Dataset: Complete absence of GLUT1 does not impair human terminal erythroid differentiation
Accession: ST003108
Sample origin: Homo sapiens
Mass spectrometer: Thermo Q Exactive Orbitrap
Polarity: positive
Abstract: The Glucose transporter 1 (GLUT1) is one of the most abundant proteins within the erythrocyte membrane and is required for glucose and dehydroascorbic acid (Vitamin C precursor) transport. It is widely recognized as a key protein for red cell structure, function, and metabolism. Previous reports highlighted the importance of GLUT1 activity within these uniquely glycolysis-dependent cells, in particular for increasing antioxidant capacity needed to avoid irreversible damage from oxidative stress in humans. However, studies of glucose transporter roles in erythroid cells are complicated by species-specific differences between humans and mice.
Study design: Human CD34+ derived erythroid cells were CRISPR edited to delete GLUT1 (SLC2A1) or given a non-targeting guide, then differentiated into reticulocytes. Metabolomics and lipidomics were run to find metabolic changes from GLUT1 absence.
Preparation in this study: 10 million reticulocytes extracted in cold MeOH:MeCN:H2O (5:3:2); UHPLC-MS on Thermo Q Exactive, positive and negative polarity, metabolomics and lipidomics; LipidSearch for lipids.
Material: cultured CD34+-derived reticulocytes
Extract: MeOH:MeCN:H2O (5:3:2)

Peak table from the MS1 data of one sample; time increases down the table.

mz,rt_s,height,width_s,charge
214.0064,39,9.2e4,2,-
396.9435,39,8.4e4,4,-
488.6688,39,7.6e4,2,-
277.0892,39,7.5e4,2,-
241.0292,39,7.3e4,4,-
358.7735,39,7.2e4,2,-
432.7064,39,6.9e4,2,-
486.6710,39,6.7e4,2,-
556.8417,39,6.2e4,2,-
290.8129,39,5.5e4,4,-
292.8098,39,5.4e4,2,-
216.8805,39,2.8e5,4,-
279.0473,39,2.8e5,3,-
70.0660,39,2.8e5,2,-
240.8596,39,2.4e5,6,-
80.0502,39,2.4e5,2,-
242.6417,39,2.2e5,1,-
73.0656,39,1.8e5,4,-
484.2758,39,1.8e5,2,-
99.0446,39,1.6e5,3,-
316.8236,39,1.5e5,3,-
69.0708,39,1.4e5,5,-
171.0763,39,1.3e5,1,-
87.0447,39,1.3e5,2,-
334.7942,39,1.2e5,3,-
438.9282,39,1.2e5,2,-
254.8361,39,1.2e5,6,-
111.0445,39,1.1e5,4,-
235.0784,39,1.0e5,4,-
180.0865,39,9.4e4,17,-
422.1054,39,8.3e4,2,-
664.1155,39,8.1e4,3,-
264.0112,39,6.8e4,2,-
392.0338,40,2.3e5,1,-
183.0863,40,1.9e5,4,-
223.0187,40,1.9e5,3,-
332.5615,40,1.5e5,2,-
183.0264,40,1.3e5,2,-
260.0528,40,1.1e5,2,-
325.0267,40,1.0e5,5,-
218.8779,40,9.7e4,4,-
238.9926,40,9.1e4,3,-
175.1078,40,9.0e4,1,-
386.0257,40,8.7e4,2,-
81.0342,40,7.5e4,2,-
353.0215,40,6.4e4,4,-
297.9671,40,6.0e4,3,-
360.8182,40,5.2e4,5,-
416.7795,40,4.8e4,6,-
115.0393,40,4.6e4,2,-
457.1682,40,1.7e5,2,-
456.1646,40,1.6e5,1,-
88.0223,40,1.5e5,2,-
147.0652,40,1.4e5,4,-
274.0595,40,1.1e5,1,-
325.1127,40,7.8e4,3,-
88.0845,40,5.7e4,2,-
83.0499,40,2.1e5,2,-
101.0966,40,1.9e5,5,-
175.0368,40,1.8e5,1,-
71.0500,40,1.7e5,2,-
339.1260,40,1.3e5,1,-
148.1332,40,1.3e5,1,-
197.0894,40,7.8e4,2,-
89.0604,40,6.1e4,2,-
314.0842,41,2.6e5,1,-
472.0135,41,2.6e5,1,-
282.1194,41,2.5e5,2,-
172.1331,41,2.5e5,1,-
200.1282,41,2.3e5,1,-
186.1124,41,2.3e5,2,-
188.1156,41,2.2e5,1,-
274.0919,41,2.2e5,1,-
137.0458,41,2.1e5,2,-
509.9695,41,2.0e5,1,-
72.0816,41,2.0e5,1,-
174.1489,41,1.9e5,1,-
338.9852,41,1.9e5,5,-
349.0545,41,1.9e5,1,-
380.1118,41,1.9e5,1,-
210.1123,41,1.7e5,2,-
120.9664,41,1.7e5,10,-
215.1391,41,1.7e5,1,-
360.0831,41,1.6e5,1,-
405.9843,41,1.5e5,1,-
498.1124,41,1.5e5,1,-
701.0864,41,1.5e5,1,-
695.0783,41,1.4e5,1,-
342.0731,41,1.4e5,1,-
484.1160,41,1.2e5,2,-
375.2232,41,1.2e5,1,-
118.1229,41,1.2e5,2,-
163.0600,41,1.2e5,4,-
487.9874,41,1.2e5,2,-
505.9282,41,1.1e5,1,-
384.0027,41,1.1e5,1,-
142.0863,41,1.1e5,2,-
410.1585,41,1.1e5,1,-
371.0369,41,1.1e5,2,-
148.0427,41,1.1e5,1,-
515.9771,41,9.9e4,2,-
449.9661,41,9.8e4,1,-
248.0586,41,9.2e4,1,-
190.1438,41,7.9e4,2,-
121.0399,41,7.8e4,2,-
276.1012,41,7.8e4,3,-
123.0443,41,7.6e4,2,-
613.9540,41,7.2e4,1,-
591.9722,41,7.1e4,2,-
336.0661,41,7.1e4,1,-
76.0227,41,6.8e4,1,-
466.0057,41,6.4e4,2,-
531.9515,41,4.0e4,2,-
235.9962,41,2.5e5,2,-
225.0159,41,1.2e5,4,-
245.0995,41,1.1e5,2,-
242.1518,41,6.0e4,2,-
355.9550,41,5.7e4,2,-
199.1804,41,4.2e4,76,-
140.0107,41,1.9e5,5,-
124.9377,41,1.9e5,9,-
174.0138,41,1.6e5,3,-
320.8652,41,1.5e5,6,-
131.0533,41,1.4e5,3,-
174.8959,41,1.3e5,7,-
171.1491,41,1.3e5,66,-
283.0187,41,1.2e5,7,-
100.9889,41,9.1e4,5,-
322.8622,41,5.6e4,6,-
171.0627,41,3.6e4,3,-
260.1061,42,1.4e5,2,-
391.2838,42,1.4e5,70,-
398.8393,42,1.2e5,4,-
358.8208,42,1.1e5,6,-
160.9200,42,7.4e4,5,-
240.9247,42,7.2e4,5,-
442.9698,42,5.6e4,4,-
294.8544,42,5.6e4,3,-
305.0006,42,4.8e4,3,-
316.8362,42,4.4e4,4,-
171.0763,42,4.2e4,2,-
372.1008,42,3.8e4,14,-
231.9723,42,6.1e4,3,-
400.8055,42,4.0e4,4,-
113.1077,42,3.7e4,8,-
396.7641,42,3.5e4,2,-
293.9721,42,3.1e4,2,-
166.9343,42,3.1e4,3,-
412.7380,42,3.1e4,3,-
370.7533,42,3.0e4,3,-
404.6853,42,3.0e4,2,-
360.8836,42,2.9e4,3,-
416.7322,42,2.5e4,2,-
202.1007,42,2.4e4,4,-
284.8885,43,2.8e5,6,-
300.8624,43,1.9e5,6,-
382.8653,43,1.9e5,4,-
342.8471,43,1.3e5,7,-
244.8962,43,1.0e5,6,-
336.8389,43,9.4e4,6,-
404.8474,43,6.9e4,5,-
344.8442,43,4.4e4,3,-
306.8704,43,3.9e4,3,-
374.7949,43,3.6e4,3,-
253.0542,43,3.5e4,3,-
131.0105,43,3.3e4,4,-
111.0557,43,2.6e4,59,-
322.8446,43,2.6e4,2,-
135.0028,43,1.1e5,4,-
462.8056,43,2.5e4,2,-
90.0920,44,3.2e4,60,-
88.0764,44,1.5e5,8,-
117.1025,44,1.1e5,8,-
145.0971,44,1.0e5,2,-
131.1180,44,9.8e4,57,-
101.0714,44,7.7e4,10,-
131.0816,44,7.3e4,4,-
86.0608,44,6.4e4,64,-
98.0606,44,4.0e4,5,-
127.0868,44,3.0e4,5,-
502.8241,44,2.7e4,3,-
129.1024,44,2.4e4,12,-
157.0607,44,2.2e4,2,-
235.1692,44,2.0e4,58,-
99.0922,44,2.0e4,9,-
142.1169,45,1.5e5,62,-
79.0220,45,4.4e4,62,-
741.1943,45,1.7e4,57,-
120.1021,45,1.5e4,4,-
89.0716,45,2.5e4,7,-
124.0525,46,2.0e4,7,-
198.0972,47,1.9e5,16,1
182.0290,47,6.4e4,7,-
159.0131,47,5.4e4,7,-
372.5447,47,3.8e4,20,-
229.9065,47,2.7e4,11,-
115.0869,47,2.4e4,10,-
208.9820,47,2.3e4,19,-
471.9997,47,2.0e4,12,-
272.8622,47,1.5e4,3,-
